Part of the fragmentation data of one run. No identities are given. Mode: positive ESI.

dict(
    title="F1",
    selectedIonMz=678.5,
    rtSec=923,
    x=[71.2, 81.2, 83.2, 85.2, 95.2, 97.2, 109.2, 111.2, 123.2, 125.2, 137.2, 151.2, 268.3, 282.3, 299.3, 313.3, 537.5, 678.5],
    int=[7, 12, 10, 10, 25, 10, 18, 7, 11, 4, 8, 4, 10, 3, 5, 5, 100, 24]
)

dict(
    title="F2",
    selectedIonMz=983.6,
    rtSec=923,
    x=[743.4, 889.5, 921.6, 951.5, 983.6],
    int=[5, 76, 60, 100, 46]
)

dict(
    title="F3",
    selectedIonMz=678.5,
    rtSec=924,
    x=[69.2, 71.2, 81.2, 83.2, 85.2, 95.2, 97.2, 109.2, 111.2, 123.2, 137.2, 151.2, 268.3, 299.3, 313.3, 537.5, 538.5, 678.5],
    int=[3, 6, 11, 9, 9, 22, 9, 15, 7, 9, 7, 3, 9, 5, 4, 100, 38, 25]
)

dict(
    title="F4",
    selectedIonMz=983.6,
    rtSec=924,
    x=[743.4, 889.5, 921.6, 951.5, 983.6],
    int=[4, 71, 60, 100, 47]
)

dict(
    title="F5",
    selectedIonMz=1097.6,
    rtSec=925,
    x=[1017.6, 1035.6, 1053.6, 1079.6, 1097.6],
    int=[4, 81, 15, 3, 100]
)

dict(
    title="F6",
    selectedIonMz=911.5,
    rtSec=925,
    x=[97.1, 123.1, 129.2, 137.1, 149.2, 151.1, 153.1, 179.2, 193.2, 263.2, 281.2, 345.2, 377.2, 389.2, 391.3, 409.3, 421.2, 911.5],
    int=[46, 48, 74, 43, 46, 51, 41, 46, 35, 100, 34, 86, 65, 31, 41, 38, 72, 57]
)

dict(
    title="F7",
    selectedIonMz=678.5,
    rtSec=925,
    x=[71.2, 81.2, 83.2, 85.2, 95.2, 97.2, 109.2, 111.2, 123.2, 125.2, 137.2, 151.2, 268.3, 282.3, 299.3, 313.3, 537.5, 678.5],
    int=[7, 14, 11, 9, 25, 11, 17, 8, 12, 4, 8, 4, 10, 3, 5, 5, 100, 26]
)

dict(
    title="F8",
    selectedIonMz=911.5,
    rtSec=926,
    x=[85.2, 97.1, 123.1, 129.2, 137.1, 149.2, 151.1, 153.1, 179.2, 263.2, 345.2, 377.2, 391.3, 409.3, 421.2, 703.4, 765.4, 911.5],
    int=[29, 45, 63, 72, 33, 45, 68, 53, 53, 93, 100, 79, 47, 43, 69, 32, 30, 63]
)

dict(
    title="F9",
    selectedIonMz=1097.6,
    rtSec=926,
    x=[1017.6, 1035.6, 1053.6, 1097.6],
    int=[3, 78, 15, 100]
)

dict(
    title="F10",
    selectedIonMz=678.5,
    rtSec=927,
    x=[71.2, 81.2, 83.2, 85.2, 95.2, 97.2, 109.2, 111.2, 123.2, 125.2, 137.2, 151.2, 268.3, 282.3, 299.3, 313.3, 537.5, 678.5],
    int=[7, 13, 11, 11, 22, 10, 18, 7, 14, 4, 7, 4, 9, 3, 5, 4, 100, 27]
)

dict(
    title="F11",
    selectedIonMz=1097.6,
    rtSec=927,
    x=[1017.6, 1035.6, 1053.6, 1097.6],
    int=[3, 87, 16, 100]
)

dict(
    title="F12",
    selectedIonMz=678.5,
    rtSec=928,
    x=[71.2, 81.2, 83.2, 85.2, 95.2, 97.2, 109.2, 111.2, 123.2, 125.2, 137.2, 151.2, 268.3, 282.3, 299.3, 313.3, 537.5, 678.5],
    int=[7, 15, 13, 13, 30, 12, 21, 9, 13, 4, 9, 5, 11, 4, 5, 4, 100, 26]
)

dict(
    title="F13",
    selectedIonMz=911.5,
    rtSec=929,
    x=[97.1, 123.1, 129.2, 137.1, 151.1, 153.1, 179.2, 193.2, 263.2, 281.2, 345.2, 377.2, 391.3, 421.2, 703.4, 849.5, 911.5],
    int=[8, 12, 14, 5, 18, 11, 14, 4, 15, 5, 18, 12, 8, 10, 5, 100, 62]
)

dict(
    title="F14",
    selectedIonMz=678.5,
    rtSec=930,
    x=[71.2, 81.2, 83.2, 85.2, 95.2, 97.2, 109.2, 111.2, 123.2, 125.2, 137.2, 151.2, 268.3, 282.3, 299.3, 313.3, 537.5, 678.5],
    int=[7, 15, 12, 11, 29, 12, 19, 8, 12, 5, 10, 4, 10, 4, 5, 5, 100, 27]
)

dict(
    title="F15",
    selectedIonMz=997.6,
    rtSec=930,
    x=[757.4, 903.5, 935.6, 965.5, 997.6],
    int=[5, 72, 51, 100, 40]
)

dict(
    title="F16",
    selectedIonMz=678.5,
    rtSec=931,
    x=[81.2, 83.2, 85.2, 95.2, 97.2, 109.2, 111.2, 123.2, 137.2, 151.2, 207.3, 239.3, 268.3, 299.3, 313.3, 537.5, 678.5],
    int=[14, 11, 11, 24, 11, 17, 7, 11, 8, 4, 2, 2, 9, 4, 5, 100, 28]
)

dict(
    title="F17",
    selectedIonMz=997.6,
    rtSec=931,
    x=[757.4, 775.5, 903.5, 935.6, 965.5, 997.6],
    int=[5, 4, 75, 47, 100, 39]
)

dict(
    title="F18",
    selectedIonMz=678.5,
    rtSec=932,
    x=[71.2, 81.2, 83.2, 85.2, 95.2, 97.2, 109.2, 111.2, 123.2, 137.2, 151.2, 207.2, 268.3, 299.3, 313.3, 537.5, 678.5],
    int=[5, 13, 11, 9, 25, 10, 17, 8, 12, 8, 4, 2, 9, 4, 5, 100, 27]
)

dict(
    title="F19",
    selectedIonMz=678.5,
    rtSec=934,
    x=[81.2, 83.2, 95.2, 97.2, 109.2, 111.2, 123.2, 137.2, 151.2, 207.3, 268.3, 299.3, 537.5, 678.5],
    int=[14, 13, 29, 13, 21, 8, 16, 9, 5, 3, 11, 6, 100, 28]
)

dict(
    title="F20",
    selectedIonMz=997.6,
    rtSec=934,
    x=[757.5, 903.5, 935.6, 965.5, 997.6],
    int=[6, 81, 53, 100, 44]
)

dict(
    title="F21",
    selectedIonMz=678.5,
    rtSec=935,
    x=[81.2, 95.2, 97.2, 109.2, 111.2, 123.2, 137.2, 207.3, 268.3, 299.3, 537.5, 678.5],
    int=[13, 23, 10, 17, 8, 12, 7, 2, 9, 5, 100, 29]
)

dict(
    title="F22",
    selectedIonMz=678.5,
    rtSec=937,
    x=[81.2, 95.2, 97.2, 109.2, 111.2, 123.2, 137.2, 165.2, 268.3, 299.3, 537.5, 678.5],
    int=[17, 31, 11, 21, 9, 12, 10, 2, 9, 5, 100, 28]
)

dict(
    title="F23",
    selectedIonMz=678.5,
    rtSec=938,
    x=[81.2, 95.2, 97.2, 109.2, 123.2, 137.2, 268.3, 313.3, 537.5, 678.5],
    int=[11, 23, 10, 16, 10, 7, 9, 5, 100, 30]
)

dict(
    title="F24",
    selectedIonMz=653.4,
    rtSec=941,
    x=[91.1, 103.1, 119.2, 120.2, 133.1, 653.4],
    int=[10, 2, 100, 20, 6, 3]
)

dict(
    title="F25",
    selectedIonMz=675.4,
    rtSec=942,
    x=[81.2, 95.2, 109.2, 123.2, 537.5, 675.4],
    int=[6, 12, 6, 5, 53, 100]
)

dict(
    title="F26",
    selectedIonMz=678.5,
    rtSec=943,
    x=[81.2, 95.2, 109.2, 123.2, 137.2, 268.3, 299.3, 537.5, 678.5],
    int=[11, 22, 17, 9, 6, 8, 5, 100, 27]
)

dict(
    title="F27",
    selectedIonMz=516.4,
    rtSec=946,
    x=[81.2, 156.1, 172.1, 174.1, 196.2, 212.1, 226.2, 498.4, 516.4],
    int=[4, 16, 16, 10, 11, 29, 14, 13, 100]
)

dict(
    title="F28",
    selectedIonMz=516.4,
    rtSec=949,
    x=[81.2, 107.2, 133.2, 156.1, 172.1, 182.1, 196.2, 280.2, 364.3, 498.4, 516.4],
    int=[4, 4, 5, 35, 9, 6, 19, 5, 12, 26, 100]
)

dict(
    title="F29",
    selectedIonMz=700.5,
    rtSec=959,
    x=[95.2, 119.2, 164.1, 413.3, 700.5],
    int=[15, 77, 57, 21, 100]
)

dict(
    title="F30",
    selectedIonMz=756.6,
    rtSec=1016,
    x=[159.1, 160.1, 528.4, 756.6],
    int=[2, 100, 9, 17]
)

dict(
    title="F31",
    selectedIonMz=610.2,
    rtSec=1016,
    x=[73.1, 147.1, 221.1, 239.1, 267.0, 281.1, 285.0, 299.1, 327.0, 355.1, 401.0, 577.1, 610.2],
    int=[69, 38, 58, 26, 41, 39, 39, 33, 5, 100, 15, 9, 87]
)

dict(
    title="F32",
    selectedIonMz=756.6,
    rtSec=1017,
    x=[160.1, 528.3, 756.6],
    int=[100, 8, 17]
)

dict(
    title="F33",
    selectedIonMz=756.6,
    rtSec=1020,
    x=[160.1, 528.3, 756.6],
    int=[100, 10, 18]
)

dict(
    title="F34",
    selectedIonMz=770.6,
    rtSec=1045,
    x=[159.1, 160.1, 161.1, 528.3, 770.6],
    int=[2, 100, 11, 9, 16]
)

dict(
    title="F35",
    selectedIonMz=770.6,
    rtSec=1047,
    x=[160.1, 161.1, 528.3, 770.6],
    int=[100, 10, 9, 15]
)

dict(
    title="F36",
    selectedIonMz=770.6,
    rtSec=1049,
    x=[160.1, 161.1, 528.3, 770.6],
    int=[100, 10, 8, 15]
)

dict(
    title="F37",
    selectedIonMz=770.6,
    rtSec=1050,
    x=[160.1, 161.1, 528.3, 770.6],
    int=[100, 10, 9, 15]
)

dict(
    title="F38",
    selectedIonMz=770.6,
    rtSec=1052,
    x=[160.1, 161.1, 528.4, 770.6],
    int=[100, 11, 9, 16]
)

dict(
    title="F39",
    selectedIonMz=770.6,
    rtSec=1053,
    x=[159.1, 160.1, 161.1, 528.3, 770.6],
    int=[2, 100, 10, 9, 15]
)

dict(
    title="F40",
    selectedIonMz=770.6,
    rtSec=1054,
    x=[160.1, 161.1, 528.4, 770.6],
    int=[100, 10, 9, 16]
)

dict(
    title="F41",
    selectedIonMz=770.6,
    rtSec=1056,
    x=[160.1, 161.1, 528.3, 770.6],
    int=[100, 10, 9, 16]
)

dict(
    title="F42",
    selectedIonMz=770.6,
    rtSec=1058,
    x=[160.1, 161.1, 528.4, 770.6],
    int=[100, 11, 9, 17]
)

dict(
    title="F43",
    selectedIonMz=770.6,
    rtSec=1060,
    x=[160.1, 161.1, 528.3, 770.6],
    int=[100, 10, 9, 17]
)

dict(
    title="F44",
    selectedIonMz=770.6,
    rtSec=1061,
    x=[160.1, 161.1, 528.3, 770.6],
    int=[100, 10, 8, 17]
)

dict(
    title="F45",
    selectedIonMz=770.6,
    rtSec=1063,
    x=[160.1, 161.1, 528.3, 770.6],
    int=[100, 11, 8, 16]
)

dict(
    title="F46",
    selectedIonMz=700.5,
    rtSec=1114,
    x=[81.2, 95.2, 121.0, 164.1, 537.5, 700.5],
    int=[5, 7, 62, 57, 17, 100]
)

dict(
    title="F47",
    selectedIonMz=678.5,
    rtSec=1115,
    x=[81.2, 95.2, 109.2, 123.2, 137.2, 268.3, 299.3, 537.5, 678.5],
    int=[10, 20, 19, 10, 6, 9, 4, 100, 31]
)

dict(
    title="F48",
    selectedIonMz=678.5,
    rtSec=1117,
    x=[81.2, 83.2, 95.2, 97.2, 109.2, 111.2, 123.2, 137.2, 151.2, 268.3, 299.3, 313.3, 537.5, 678.5],
    int=[10, 9, 19, 8, 13, 6, 9, 7, 2, 9, 4, 3, 100, 28]
)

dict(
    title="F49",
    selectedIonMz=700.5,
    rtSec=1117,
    x=[83.2, 95.2, 109.2, 121.0, 146.1, 164.1, 537.5, 700.5],
    int=[3, 8, 7, 66, 5, 59, 19, 100]
)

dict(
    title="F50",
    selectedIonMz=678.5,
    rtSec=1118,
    x=[81.2, 83.2, 95.2, 97.2, 109.2, 111.2, 123.2, 125.2, 137.2, 151.2, 268.3, 299.3, 313.3, 537.5, 678.5],
    int=[10, 9, 20, 8, 13, 5, 9, 3, 7, 4, 9, 4, 4, 100, 28]
)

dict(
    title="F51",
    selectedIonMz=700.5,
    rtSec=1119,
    x=[81.2, 95.2, 109.2, 121.0, 164.1, 537.5, 700.5],
    int=[5, 9, 7, 63, 59, 21, 100]
)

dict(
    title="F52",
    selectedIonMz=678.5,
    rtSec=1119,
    x=[71.2, 81.2, 83.2, 85.2, 95.2, 97.2, 109.2, 111.2, 123.2, 125.2, 137.2, 151.2, 268.3, 282.3, 299.3, 313.3, 537.5, 678.5],
    int=[7, 14, 10, 11, 26, 12, 19, 7, 13, 4, 8, 5, 10, 4, 5, 6, 100, 27]
)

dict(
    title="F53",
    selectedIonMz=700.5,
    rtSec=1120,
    x=[81.2, 95.2, 109.2, 121.0, 137.2, 164.1, 537.5, 559.5, 700.5],
    int=[5, 7, 5, 52, 3, 56, 15, 7, 100]
)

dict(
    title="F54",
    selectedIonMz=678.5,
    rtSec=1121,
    x=[69.2, 71.2, 81.2, 83.2, 85.2, 95.2, 97.2, 109.2, 111.2, 123.2, 125.2, 137.2, 151.2, 268.3, 299.3, 313.3, 537.5, 678.5],
    int=[3, 6, 14, 12, 10, 26, 11, 20, 8, 12, 5, 8, 4, 10, 6, 5, 100, 27]
)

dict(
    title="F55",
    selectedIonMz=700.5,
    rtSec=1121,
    x=[81.2, 95.2, 121.0, 164.1, 537.5, 700.5],
    int=[4, 9, 60, 63, 19, 100]
)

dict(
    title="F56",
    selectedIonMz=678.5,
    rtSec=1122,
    x=[81.2, 83.2, 85.2, 95.2, 97.2, 109.2, 111.2, 123.2, 125.2, 137.2, 151.2, 207.3, 268.3, 299.3, 313.3, 537.5, 678.5],
    int=[14, 13, 13, 29, 11, 19, 9, 14, 4, 9, 4, 2, 10, 6, 6, 100, 26]
)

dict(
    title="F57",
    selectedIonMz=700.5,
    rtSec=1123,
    x=[81.2, 95.2, 109.2, 121.0, 137.2, 164.1, 537.5, 700.5],
    int=[3, 6, 6, 65, 4, 57, 20, 100]
)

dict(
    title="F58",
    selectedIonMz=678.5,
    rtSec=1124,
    x=[81.2, 83.2, 85.2, 95.2, 97.2, 109.2, 111.2, 123.2, 125.2, 137.2, 151.2, 165.2, 268.3, 282.3, 299.3, 313.3, 537.5, 678.5],
    int=[15, 11, 11, 25, 12, 19, 8, 13, 4, 8, 4, 2, 11, 3, 5, 5, 100, 26]
)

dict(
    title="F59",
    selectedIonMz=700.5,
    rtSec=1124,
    x=[81.2, 95.2, 109.2, 121.0, 164.1, 537.5, 700.5],
    int=[4, 6, 8, 64, 56, 17, 100]
)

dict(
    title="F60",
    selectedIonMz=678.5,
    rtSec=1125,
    x=[71.2, 81.2, 83.2, 85.2, 95.2, 97.2, 109.2, 111.2, 123.2, 125.2, 137.2, 151.2, 268.3, 282.3, 299.3, 313.3, 537.5, 678.5],
    int=[6, 13, 12, 10, 26, 11, 18, 8, 11, 4, 8, 4, 10, 3, 5, 4, 100, 26]
)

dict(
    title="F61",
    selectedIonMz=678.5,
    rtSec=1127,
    x=[69.2, 81.2, 83.2, 85.2, 95.2, 97.2, 109.2, 111.2, 123.2, 125.2, 137.2, 151.2, 268.3, 282.3, 299.3, 313.3, 537.5, 678.5],
    int=[4, 15, 13, 12, 30, 11, 19, 9, 14, 5, 9, 4, 12, 4, 6, 5, 100, 28]
)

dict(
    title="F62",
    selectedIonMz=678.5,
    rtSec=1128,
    x=[71.2, 81.2, 83.2, 85.2, 95.2, 97.2, 109.2, 111.2, 123.2, 125.2, 137.2, 151.2, 268.3, 282.3, 299.3, 313.3, 537.5, 678.5],
    int=[7, 16, 12, 12, 25, 11, 20, 8, 12, 5, 8, 5, 10, 3, 6, 5, 100, 27]
)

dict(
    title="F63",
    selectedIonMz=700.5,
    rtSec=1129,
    x=[81.2, 95.2, 121.0, 164.1, 700.5],
    int=[4, 10, 64, 56, 100]
)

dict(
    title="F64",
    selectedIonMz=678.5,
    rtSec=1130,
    x=[71.2, 81.2, 83.2, 85.2, 95.2, 97.2, 109.2, 111.2, 123.2, 125.2, 137.2, 151.2, 268.3, 282.3, 299.3, 313.3, 537.5, 678.5],
    int=[8, 14, 12, 11, 25, 11, 20, 9, 13, 5, 8, 4, 12, 3, 6, 4, 100, 26]
)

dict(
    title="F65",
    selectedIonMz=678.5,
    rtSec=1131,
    x=[71.2, 81.2, 83.2, 85.2, 95.2, 97.2, 109.2, 111.2, 123.2, 125.2, 137.2, 151.2, 268.3, 282.3, 299.3, 313.3, 537.5, 678.5],
    int=[7, 13, 11, 10, 26, 11, 18, 7, 12, 4, 7, 4, 11, 3, 4, 5, 100, 25]
)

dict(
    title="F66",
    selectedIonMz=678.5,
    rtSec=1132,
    x=[71.2, 81.2, 83.2, 85.2, 95.2, 97.2, 109.2, 111.2, 123.2, 125.2, 137.2, 151.2, 268.3, 282.3, 299.3, 313.3, 537.5, 678.5],
    int=[6, 13, 12, 10, 25, 11, 19, 7, 12, 4, 8, 4, 10, 3, 5, 4, 100, 26]
)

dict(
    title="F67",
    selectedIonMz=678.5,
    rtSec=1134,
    x=[69.2, 71.2, 81.2, 83.2, 85.2, 95.2, 97.2, 109.2, 111.2, 123.2, 125.2, 137.2, 151.2, 268.3, 299.3, 313.3, 537.5, 678.5],
    int=[4, 6, 14, 11, 12, 26, 10, 18, 8, 12, 5, 8, 4, 10, 6, 5, 100, 25]
)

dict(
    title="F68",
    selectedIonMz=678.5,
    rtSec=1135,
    x=[71.2, 81.2, 83.2, 85.2, 95.2, 97.2, 109.2, 111.2, 123.2, 125.2, 137.2, 151.2, 268.3, 282.3, 299.3, 313.3, 537.5, 678.5],
    int=[7, 14, 12, 12, 24, 10, 18, 8, 13, 4, 7, 4, 10, 4, 6, 4, 100, 26]
)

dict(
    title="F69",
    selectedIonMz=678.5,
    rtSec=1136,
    x=[71.2, 81.2, 83.2, 85.2, 95.2, 97.2, 109.2, 111.2, 123.2, 125.2, 137.2, 151.2, 268.3, 282.3, 299.3, 313.3, 537.5, 678.5],
    int=[8, 15, 12, 11, 29, 12, 17, 9, 13, 5, 8, 5, 11, 3, 6, 5, 100, 26]
)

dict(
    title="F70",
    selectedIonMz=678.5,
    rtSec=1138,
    x=[81.2, 83.2, 95.2, 97.2, 109.2, 111.2, 123.2, 137.2, 151.2, 239.3, 268.3, 299.3, 313.3, 537.5, 678.5],
    int=[16, 11, 26, 11, 19, 9, 12, 8, 4, 2, 9, 4, 5, 100, 27]
)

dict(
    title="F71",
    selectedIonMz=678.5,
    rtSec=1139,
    x=[81.2, 83.2, 95.2, 97.2, 109.2, 111.2, 123.2, 137.2, 151.2, 165.2, 239.3, 268.3, 299.3, 313.3, 537.5, 678.5],
    int=[16, 13, 29, 12, 21, 8, 14, 8, 4, 2, 2, 10, 6, 5, 100, 27]
)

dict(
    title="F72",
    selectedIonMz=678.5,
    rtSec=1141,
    x=[81.2, 83.2, 95.2, 97.2, 109.2, 111.2, 123.2, 137.2, 151.2, 207.3, 239.3, 268.3, 299.3, 537.5, 678.5],
    int=[14, 12, 27, 9, 20, 9, 13, 10, 5, 3, 3, 10, 6, 100, 29]
)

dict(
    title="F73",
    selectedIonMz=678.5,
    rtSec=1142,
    x=[81.2, 95.2, 97.2, 109.2, 111.2, 123.2, 137.2, 151.2, 239.3, 268.3, 282.3, 299.3, 537.5, 678.5],
    int=[15, 31, 13, 22, 8, 15, 9, 5, 2, 10, 5, 4, 100, 28]
)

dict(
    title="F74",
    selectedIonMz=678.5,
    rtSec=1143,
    x=[81.2, 95.2, 97.2, 109.2, 111.2, 123.2, 137.2, 151.2, 268.3, 299.3, 537.5, 678.5],
    int=[19, 32, 13, 19, 9, 14, 9, 5, 12, 5, 100, 30]
)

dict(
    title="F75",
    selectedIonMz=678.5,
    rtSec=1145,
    x=[81.2, 95.2, 97.2, 109.2, 111.2, 123.2, 137.2, 151.2, 268.3, 299.3, 537.5, 678.5],
    int=[17, 32, 14, 21, 7, 13, 10, 4, 10, 7, 100, 26]
)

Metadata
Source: Streptomyces sp.
Preparation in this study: Culture filtrate by C18 SPE (20-100% acetonitrile steps) plus methanol extract of cell pellet, combined, dried; UHPLC-MS/MS positive mode on Bruker ImpactII Qq-TOF.
This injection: material: culture supernatant and cell pellet extract; strain: SCSIO 001680 (strain 63); method: positive mode LC-MS/MS; time: 6 days; medium: R5A
Data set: Streptomyces sp. SCSIO 001680 associated with nudibranch
